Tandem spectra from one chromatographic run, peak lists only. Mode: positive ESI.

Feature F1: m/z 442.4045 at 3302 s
149.1324	0.227
147.1167	0.147
137.1324	0.145
135.1169	0.273
133.1013	0.138
123.1170	0.295
121.1014	0.313
119.0857	0.145
109.1015	0.553
107.0859	0.358
97.1016	0.288
95.0861	0.811
93.0704	0.238
85.1018	0.152
83.0861	0.304
81.0705	1.000
71.0863	0.213
69.0706	0.572
67.0550	0.171
59.0499	0.206
57.0707	0.274
55.0551	0.136

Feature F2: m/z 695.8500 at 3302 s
677.6195	0.102
552.5063	0.207
505.3364	0.090
474.3779	0.296
473.3667	0.178
472.3628	0.690
461.3660	0.158
460.3628	1.000
456.3681	0.126
454.3530	0.292
447.2938	0.084
442.3523	0.421
292.2993	0.135
278.2839	0.365
264.2683	0.296
236.1490	0.618
233.1744	0.303
184.0730	0.098
175.1329	0.640
162.1124	0.189
157.1223	0.259
144.1019	0.116

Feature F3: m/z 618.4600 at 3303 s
616.5791	0.068
616.1416	0.098
425.3094	0.033
367.2688	0.037
363.2995	0.046
345.2890	0.034
309.2267	0.078
291.2166	0.091
251.1849	0.037
239.1486	0.252
234.1781	0.034
233.1742	0.407
227.2004	0.061
195.1225	0.034
184.0731	0.073
177.1121	0.100
176.1360	0.097
175.1328	1.000
159.1378	0.074
157.1223	0.434
135.1166	0.057
133.0860	0.465

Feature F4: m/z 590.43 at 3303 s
588.5576	0.085
574.5554	0.234
573.5424	0.177
572.5369	0.272
555.5333	0.088
554.5302	0.190
478.3289	0.192
418.9946	0.084
367.2684	0.089
355.0694	0.619
299.0613	0.333
291.2291	0.083
285.0092	0.787
247.2050	0.092
239.0945	0.243
237.2210	0.131
233.1745	0.496
219.2108	0.260
177.1638	0.092
176.1361	0.102
175.1329	1.000
163.1478	0.122

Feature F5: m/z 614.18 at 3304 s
420.9924	0.231
402.9812	0.123
358.0681	0.321
357.0674	1.000
356.0699	0.489
355.0694	0.521
346.9731	0.132
302.0597	0.120
301.0587	0.475
300.0616	0.287
299.0613	0.440
288.0068	0.159
287.0066	0.801
286.0093	0.506
285.0089	0.733
241.0918	0.322
240.0953	0.273
239.0946	0.506
221.0843	0.131
175.1327	0.126
167.0553	0.200
149.0448	0.213

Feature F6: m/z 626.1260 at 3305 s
314.3126	0.029
313.3093	0.118
287.2841	0.026
286.2813	0.226
285.2785	1.000
233.1745	0.039
227.2004	0.164
215.2003	0.027
201.1848	0.030
187.1692	0.026
175.1328	0.090
159.1379	0.023
157.1223	0.042
149.1324	0.023
149.0233	0.024
135.1168	0.025

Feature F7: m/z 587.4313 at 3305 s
585.4429	0.028
530.3837	0.103
529.3802	0.210
478.3287	0.041
475.3237	0.092
474.3207	0.442
473.3177	1.000
418.2582	0.120
417.2550	0.323
361.1923	0.070
296.2944	0.028
282.2788	0.028
233.1745	0.081
228.2038	0.090
227.2004	0.109
219.2106	0.026
184.0734	0.025
175.1329	0.229
157.1223	0.105
149.1326	0.031
135.1169	0.034
123.1171	0.025

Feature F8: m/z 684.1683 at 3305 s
682.6110	0.196
461.3660	0.308
460.3627	1.000
445.3712	0.212
444.3679	0.563
443.3554	0.120
442.3524	0.412
359.0278	0.119
355.0695	0.087
354.3725	0.056
310.2815	0.062
309.2784	0.359
299.0613	0.073
290.2838	0.303
285.0095	0.067
236.1490	0.381
233.1745	0.269
227.2003	0.411
175.1328	0.531
157.1223	0.221
149.0233	0.097
144.1019	0.059

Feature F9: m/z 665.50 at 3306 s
536.3379	0.031
535.3333	0.059
363.2888	0.043
359.0278	0.061
357.2418	0.032
355.3758	0.209
355.0689	0.034
354.3725	1.000
309.2784	0.046
307.2636	0.021
299.0608	0.022
291.2165	0.023
285.0090	0.032
283.2629	0.045
261.2570	0.028
233.1744	0.107
227.1998	0.031
184.0731	0.035
176.1362	0.027
175.1328	0.248
173.1322	0.100
157.1222	0.105

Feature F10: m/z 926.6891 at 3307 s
361.0251	0.045
360.0294	0.049
359.0280	0.094
356.0693	0.033
355.0690	0.077
311.2953	0.038
300.0617	0.041
299.0608	0.105
286.0100	0.047
285.2679	0.044
285.0089	0.099
284.2659	0.293
283.2628	1.000
257.2383	0.031
256.2350	0.274
255.2316	0.979
227.1998	0.047
225.0425	0.080
184.0733	0.059
175.1330	0.068
157.1224	0.032
133.0859	0.039

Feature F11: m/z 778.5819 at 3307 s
591.5349	0.134
361.0261	0.115
360.0287	0.079
359.0272	0.120
357.0678	0.126
356.0703	0.100
355.0692	0.138
354.3726	0.156
307.2629	0.103
301.0591	0.101
300.0618	0.089
299.0614	0.170
291.2166	0.074
287.0071	0.114
286.0092	0.081
285.0088	0.162
255.2318	0.104
233.1747	0.267
227.2004	0.121
225.0426	0.090
184.0733	1.000
175.1329	0.545

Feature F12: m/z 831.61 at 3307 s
577.5189	0.138
551.5023	0.148
549.4854	0.081
478.3300	0.153
367.2682	0.087
359.0279	0.248
355.0694	0.300
354.3731	0.151
309.2784	0.091
308.2673	0.103
307.2628	0.456
299.0616	0.348
291.2155	0.113
285.0098	0.234
239.0949	0.113
233.1745	0.534
227.2000	0.097
225.0429	0.242
184.0732	0.730
176.1361	0.113
175.1329	1.000
173.1172	0.078

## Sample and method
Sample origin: Theonella swinhoei
MS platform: Q Exactive
Preparation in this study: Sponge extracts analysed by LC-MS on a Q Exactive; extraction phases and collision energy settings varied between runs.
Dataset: Theonella swinhoei (white chemotype)
Accession: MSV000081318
